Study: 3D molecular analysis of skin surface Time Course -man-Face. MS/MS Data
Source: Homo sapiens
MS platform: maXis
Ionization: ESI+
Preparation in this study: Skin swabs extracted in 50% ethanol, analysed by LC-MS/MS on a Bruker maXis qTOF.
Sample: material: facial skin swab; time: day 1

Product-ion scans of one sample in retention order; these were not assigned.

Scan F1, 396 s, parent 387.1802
mz,intensity
111.128,428
114.010,472
163.022,538
166.086,505
197.133,439
200.134,494
223.060,439
283.149,472
303.187,779
321.076,450
325.309,593
332.179,527
367.270,527
371.374,505
384.681,615
385.181,648
385.288,999
385.312,450

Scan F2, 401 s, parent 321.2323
mz,intensity
93.977,297
109.102,148
134.993,168
159.980,152
163.898,225
172.835,233
206.062,241
213.042,201
239.167,168
247.242,213
270.304,144
273.343,249
283.119,148
283.163,161
299.157,237
312.155,173
315.367,164
319.223,999

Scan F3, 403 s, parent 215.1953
mz,intensity
97.111,538
107.087,307
109.102,395
117.087,417
123.121,615
131.104,439
139.112,384
145.123,373
157.118,417
159.137,307
159.163,362
159.967,351
177.166,395
179.177,604
181.159,637
195.062,571
195.177,999
195.215,527

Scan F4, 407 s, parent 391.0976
mz,intensity
113.028,630
116.897,723
247.242,692
289.172,584
294.933,646
312.176,784
317.122,507
322.871,507
325.240,630
336.717,523
353.167,661
358.736,999
370.204,707
372.290,814
377.315,738
388.276,584
388.374,646
389.257,569

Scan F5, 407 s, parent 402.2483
mz,intensity
281.253,999
289.178,223
293.206,223
307.223,256
337.309,437
345.162,305
358.304,231
361.945,396
363.202,305
364.357,305
367.227,322
383.280,289
384.341,355
399.211,322
399.307,495
399.394,256
400.321,305
400.389,297

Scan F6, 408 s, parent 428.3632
mz,intensity
98.959,423
109.100,373
121.106,483
154.934,423
187.013,406
203.101,406
243.137,398
267.271,677
276.027,381
281.083,415
311.294,999
316.194,415
355.427,398
362.240,415
385.178,965
385.213,500
391.113,525
426.342,381

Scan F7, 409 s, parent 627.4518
mz,intensity
134.090,334
169.201,171
177.113,320
188.106,249
257.250,242
290.927,178
301.275,291
328.200,213
354.227,167
371.185,164
371.231,195
459.285,256
561.393,999
562.400,213
563.339,160
594.525,235
603.727,206
608.362,206

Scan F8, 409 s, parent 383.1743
mz,intensity
145.038,777
207.211,587
207.779,666
210.941,761
250.230,618
253.158,777
288.309,650
317.205,714
341.221,650
342.221,682
346.961,746
347.922,682
351.805,587
355.161,650
359.239,587
380.343,999
381.263,714
381.350,587

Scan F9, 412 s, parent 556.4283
mz,intensity
106.073,569
123.123,615
134.092,441
180.816,465
221.742,511
245.143,441
301.279,627
371.227,534
387.237,557
422.898,592
481.352,500
489.139,755
496.331,743
539.411,999
540.403,453
541.418,732
553.331,453
553.434,465

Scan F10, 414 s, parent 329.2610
mz,intensity
95.089,260
97.068,356
119.087,267
121.101,376
125.097,294
136.121,260
137.121,315
149.129,294
158.921,267
199.127,376
204.089,287
237.220,746
274.264,267
284.983,370
289.165,335
307.188,329
311.254,999
327.253,342

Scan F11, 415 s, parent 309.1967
mz,intensity
115.986,568
119.086,484
129.054,442
136.996,589
150.979,452
163.152,557
177.070,484
201.129,452
221.148,999
223.143,463
247.301,494
253.219,820
260.888,547
274.060,505
303.880,452
304.095,484
305.806,473
307.222,463

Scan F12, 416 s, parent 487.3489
mz,intensity
140.961,377
144.119,411
185.102,388
216.914,477
235.127,366
274.034,377
299.266,500
303.835,411
317.239,521
351.258,544
352.257,500
362.180,411
419.138,455
442.321,577
454.786,511
484.288,577
484.362,366
485.384,999

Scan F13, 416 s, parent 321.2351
mz,intensity
135.085,271
170.093,108
263.195,221
264.148,143
268.243,231
281.216,143
319.142,93
319.227,423
321.238,999

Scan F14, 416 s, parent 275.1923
mz,intensity
128.061,485
169.126,642
237.104,500
256.270,171
258.201,728
259.107,414
259.194,285
260.956,828
261.123,257
265.058,614
271.962,171
272.297,457
273.174,999

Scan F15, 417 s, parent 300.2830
mz,intensity
103.136,269
124.119,377
137.133,346
175.147,284
179.142,415
227.097,384
235.133,307
236.156,300
239.235,384
245.224,346
246.232,338
253.254,400
281.263,369
283.265,653
284.262,353
298.184,599
298.247,999
298.345,353

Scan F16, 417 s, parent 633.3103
mz,intensity
239.088,630
240.094,393
265.102,581
307.227,377
313.161,377
321.257,450
322.264,508
333.242,876
395.771,491
433.156,426
462.529,508
513.376,999
514.376,409
515.381,434
553.426,581
602.345,491
623.442,418
631.414,483

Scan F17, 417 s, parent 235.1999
mz,intensity
89.991,289
99.086,622
136.117,579
137.136,999
193.122,420
217.197,521
219.201,420

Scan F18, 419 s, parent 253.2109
mz,intensity
105.070,520
125.092,416
133.106,448
135.116,385
149.132,458
151.114,458
151.146,416
161.130,999
183.139,375
193.160,562
197.149,468
215.197,541
217.197,583
218.200,603
235.215,666
236.212,666
251.116,364
251.198,416

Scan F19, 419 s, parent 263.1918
mz,intensity
110.872,999
242.806,418
261.017,563
261.120,690

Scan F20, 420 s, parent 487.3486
mz,intensity
119.083,836
172.924,872
206.905,817
211.095,690
227.163,708
232.128,999
235.130,708
251.110,763
421.158,727
422.163,690
427.199,690
441.966,672
442.078,690
450.120,745
467.384,763
479.823,890
481.276,708
485.277,836

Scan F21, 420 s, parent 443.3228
mz,intensity
110.979,615
129.088,492
149.037,646
249.108,676
271.182,615
273.978,738
291.166,522
339.235,584
347.329,600
355.155,538
355.807,692
385.173,553
395.221,630
426.345,584
441.171,661
441.207,999
441.296,646
441.375,569

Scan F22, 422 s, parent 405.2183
mz,intensity
129.016,82
180.107,72
197.121,69
238.136,52
239.899,77
269.136,61
293.214,56
307.216,83
311.318,66
321.913,85
325.270,999
326.275,290
327.270,97
365.162,53
365.208,66
402.362,72
402.411,74
403.310,75

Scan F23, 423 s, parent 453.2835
mz,intensity
167.873,630
185.063,569
210.092,769
221.138,783
235.126,737
285.181,584
303.131,830
339.252,461
340.243,476
340.269,645
348.211,369
351.159,492
351.207,999
371.254,446
374.266,676
421.214,599
435.303,553
451.298,553

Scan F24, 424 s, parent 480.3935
mz,intensity
109.099,538
121.098,168
149.139,280
163.149,250
171.141,189
205.199,220
215.179,172
223.205,336
241.218,999
262.269,194
410.331,159
437.157,168
441.162,155
441.254,164
459.329,151
465.368,194
477.328,194
478.468,172

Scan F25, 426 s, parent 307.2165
mz,intensity
87.902,625
169.044,734
172.174,265
191.187,562
203.198,218
203.868,453
223.117,344
253.227,999
262.054,609
264.191,562
265.211,562
266.155,562
269.190,625
291.879,484
292.274,687
305.144,515
305.158,390
305.256,828

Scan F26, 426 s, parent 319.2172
mz,intensity
109.881,140
205.088,130
223.920,188
257.185,213
263.192,73
267.165,140
267.963,165
280.983,150
293.348,41
297.174,134
304.126,111
316.945,115
317.207,999

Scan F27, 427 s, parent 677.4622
mz,intensity
143.088,711
209.040,863
295.186,796
331.207,796
369.198,694
377.276,829
380.305,779
385.274,626
389.257,694
398.361,626
399.983,694
472.257,711
474.943,626
478.158,796
519.978,694
544.384,711
675.338,999
675.409,863

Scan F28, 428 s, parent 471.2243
mz,intensity
133.084,443
142.939,999
173.078,452
177.041,462
177.106,481
190.129,500
199.124,594
257.227,528
287.233,462
303.232,725
308.233,471
319.242,518
345.665,509
391.269,490
403.274,509
425.038,546
468.309,481
468.422,773

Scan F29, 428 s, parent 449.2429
mz,intensity
147.080,43
273.254,30
285.071,32
341.166,34
369.298,999
369.676,34
369.963,41
370.303,246
371.302,54
372.671,31
384.255,41
402.343,34

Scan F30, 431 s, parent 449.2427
mz,intensity
165.053,51
166.034,39
206.227,57
244.113,63
254.143,52
282.285,46
319.198,39
339.018,46
368.704,40
369.298,999
370.301,145
371.297,45
381.322,48
415.202,45
446.933,70
447.285,59
447.316,43
449.248,192

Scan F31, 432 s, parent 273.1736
mz,intensity
96.097,244
126.136,228
184.834,205
195.120,244
208.029,216
211.195,327
212.212,216
229.222,205
229.792,289
230.067,211
230.220,999
231.224,316
237.225,239
247.229,216
248.229,255
254.076,211
271.148,228
271.198,228

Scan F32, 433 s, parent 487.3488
mz,intensity
119.085,569
195.117,676
258.265,646
267.917,738
276.335,830
297.877,569
313.669,584
344.811,600
370.220,692
391.338,999
392.332,692
393.348,569
408.369,999
429.823,815
445.949,676
472.318,799
485.121,969
485.730,723

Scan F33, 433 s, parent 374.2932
mz,intensity
113.132,483
161.049,677
195.125,806
219.039,628
232.121,693
252.085,290
267.168,548
275.859,193
298.165,242
311.146,596
337.174,467
353.173,515
354.371,757
357.276,274
358.232,806
372.258,500
372.298,999
372.413,500

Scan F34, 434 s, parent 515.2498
mz,intensity
142.939,999
155.940,207
191.217,191
229.199,187
287.209,252
324.258,199
327.923,203
347.254,203
366.877,252
395.314,317
411.305,422
412.308,495
427.216,183
431.902,248
431.944,195
435.306,325
454.263,219
513.357,609

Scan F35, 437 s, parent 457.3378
mz,intensity
237.826,740
263.715,666
277.189,740
277.252,887
295.193,666
297.177,555
322.272,795
339.327,740
349.287,758
373.263,574
381.409,574
397.174,777
417.779,666
426.747,999
441.317,666
441.347,610
451.883,703
455.384,758

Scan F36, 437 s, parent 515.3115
mz,intensity
144.081,113
147.974,129
159.117,113
166.092,122
232.129,235
232.996,141
238.960,118
239.146,207
242.195,113
268.266,110
276.155,118
286.220,125
330.237,214
367.232,129
435.369,999
436.369,494
495.265,129
513.350,266

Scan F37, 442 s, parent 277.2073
mz,intensity
100.991,631
143.058,263
149.029,947
149.102,999
167.034,947
247.845,210
261.213,684
273.139,526
275.284,648

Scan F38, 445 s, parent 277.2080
mz,intensity
95.083,442
105.065,378
119.085,347
123.117,431
131.099,515
135.078,347
135.122,473
139.110,421
145.101,610
149.024,557
149.097,421
167.105,400
177.160,410
178.136,442
219.205,957
241.192,494
261.217,999
270.827,631

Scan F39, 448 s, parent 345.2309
mz,intensity
138.863,999
238.204,515
265.201,593
276.027,484
287.195,515
288.120,827
291.226,687
299.194,453
299.890,484
301.208,343
302.221,156
306.154,656
336.170,359
343.214,765

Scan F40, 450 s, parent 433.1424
mz,intensity
144.851,338
164.987,254
175.105,323
194.154,331
210.990,338
211.129,477
226.954,999
283.695,307
287.213,300
299.194,522
312.289,261
321.251,331
339.286,269
349.212,269
365.271,277
377.234,407
431.179,315
431.286,277

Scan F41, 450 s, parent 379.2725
mz,intensity
118.062,759
140.997,620
189.008,919
199.026,559
224.200,620
299.167,900
299.194,540
317.156,819
319.260,900
321.243,200
323.248,999
337.259,700
341.184,879
358.184,720
375.315,520
377.194,640
377.250,620
377.311,859

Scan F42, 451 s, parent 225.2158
mz,intensity
78.064,352
91.056,345
95.089,352
97.099,244
109.099,999
110.104,295
111.119,352
119.065,137
123.119,331
158.969,273
165.051,280
195.123,101
205.927,72
225.215,352

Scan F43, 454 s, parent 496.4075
mz,intensity
178.107,154
195.913,114
226.950,305
239.148,117
241.251,139
283.174,114
285.289,117
294.944,160
299.276,151
362.919,120
367.220,163
410.443,160
413.336,120
447.703,117
479.397,999
480.297,179
480.406,293
481.379,136

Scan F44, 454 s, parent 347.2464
mz,intensity
134.930,248
138.039,195
191.911,330
224.743,210
271.263,233
307.189,263
307.220,323
308.288,308
331.254,248
345.151,240
345.240,999

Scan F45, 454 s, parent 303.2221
mz,intensity
235.127,157
256.286,314
284.255,289
301.149,314
301.235,380
303.224,999

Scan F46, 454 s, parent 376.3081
mz,intensity
121.039,869
128.955,717
195.156,847
197.210,999
238.213,978
265.146,999
353.158,652
355.781,825
372.425,434
373.224,804
373.251,891
374.783,586

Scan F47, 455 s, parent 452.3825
mz,intensity
216.926,148
239.154,518
252.862,314
259.027,296
285.272,166
325.200,154
329.312,240
339.260,240
391.337,234
394.196,191
410.217,290
417.338,130
426.981,197
435.369,999
436.373,339
437.370,265
450.157,259
450.284,271

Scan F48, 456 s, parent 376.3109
mz,intensity
106.950,411
330.961,999
337.901,509
338.205,960
347.313,607
374.216,607
374.286,548
374.320,588

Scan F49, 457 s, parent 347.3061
mz,intensity
133.080,718
151.098,999
160.889,437
173.791,78
177.897,905
209.196,468
222.190,671
233.184,546
238.296,437
251.242,453
255.064,624
257.080,390
325.200,765
327.256,734
345.217,780
345.288,546

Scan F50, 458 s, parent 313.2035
mz,intensity
85.010,302
138.135,660
139.117,735
149.093,829
173.820,603
192.182,415
240.183,660
247.133,754
251.230,320
252.240,999
255.914,264
274.186,622
295.232,660
297.311,660
310.200,547
311.116,471
311.151,943
311.207,490

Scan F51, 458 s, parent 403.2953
mz,intensity
129.091,136
133.136,157
155.893,218
171.138,999
172.140,189
173.136,128
182.117,207
209.073,143
226.956,136
284.259,100
335.263,143
356.894,103
358.365,193
383.410,100
400.354,111
400.416,161
401.199,161
401.271,128

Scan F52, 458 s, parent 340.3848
mz,intensity
135.021,471
163.076,685
194.162,485
198.154,685
217.044,671
224.836,699
240.239,471
241.190,542
243.005,485
245.219,699
251.132,542
270.330,442
281.117,528
303.271,642
323.155,813
324.369,671
337.080,599
338.334,999

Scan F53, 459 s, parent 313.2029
mz,intensity
169.194,360
178.179,759
182.095,639
187.019,999
204.995,440
217.199,240
233.208,260
234.240,719
239.003,959
239.240,539
252.242,799
267.232,819
268.237,879
270.262,639
282.945,599
297.270,779
311.252,699

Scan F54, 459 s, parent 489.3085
mz,intensity
175.034,527
187.095,891
189.126,999
265.195,527
298.176,763
337.237,745
346.258,581
373.233,581
403.210,781
481.446,491
484.547,545
485.827,563
486.248,563
486.306,636
486.837,654
487.238,836
487.364,636
487.443,799

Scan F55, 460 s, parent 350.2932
mz,intensity
79.998,386
105.981,303
151.095,333
187.863,272
228.037,431
244.002,348
281.133,235
281.170,394
285.804,227
307.126,378
307.196,265
309.237,136
313.296,83
315.250,182
325.176,257
348.260,999

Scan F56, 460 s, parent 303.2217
mz,intensity
83.107,184
149.183,461
186.062,907
192.066,707
204.177,477
226.126,523
235.130,799
269.225,677
282.095,400
285.256,569
286.010,231
301.207,999
301.284,677

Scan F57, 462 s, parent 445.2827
mz,intensity
122.059,728
158.972,286
184.893,571
199.130,642
305.200,485
309.215,742
313.210,771
332.284,557
335.255,528
337.262,699
405.167,343
421.247,314
425.387,500
434.333,414
443.142,485
443.247,471
443.310,999
443.385,471

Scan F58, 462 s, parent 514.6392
mz,intensity
188.095,999
211.138,626
217.898,850
226.945,581
254.143,611
267.172,551
298.166,566
313.206,671
320.067,597
327.235,626
349.242,566
354.259,551
364.745,656
389.277,671
449.189,730
464.505,626
512.354,671
512.980,790

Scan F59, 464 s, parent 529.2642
mz,intensity
142.936,593
171.149,881
224.048,914
226.950,677
240.134,508
251.230,779
257.240,762
314.219,542
317.236,626
335.656,626
371.267,542
381.207,559
399.208,999
449.390,576
450.365,694
455.949,795
490.850,626
492.284,576

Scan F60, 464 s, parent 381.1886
mz,intensity
157.021,290
164.186,439
214.258,355
215.267,355
272.169,336
313.174,318
313.217,999
313.260,261
314.224,401
315.844,149
321.226,495
321.258,355
322.254,448
341.321,383
379.173,280
379.260,794
379.291,430
379.321,280
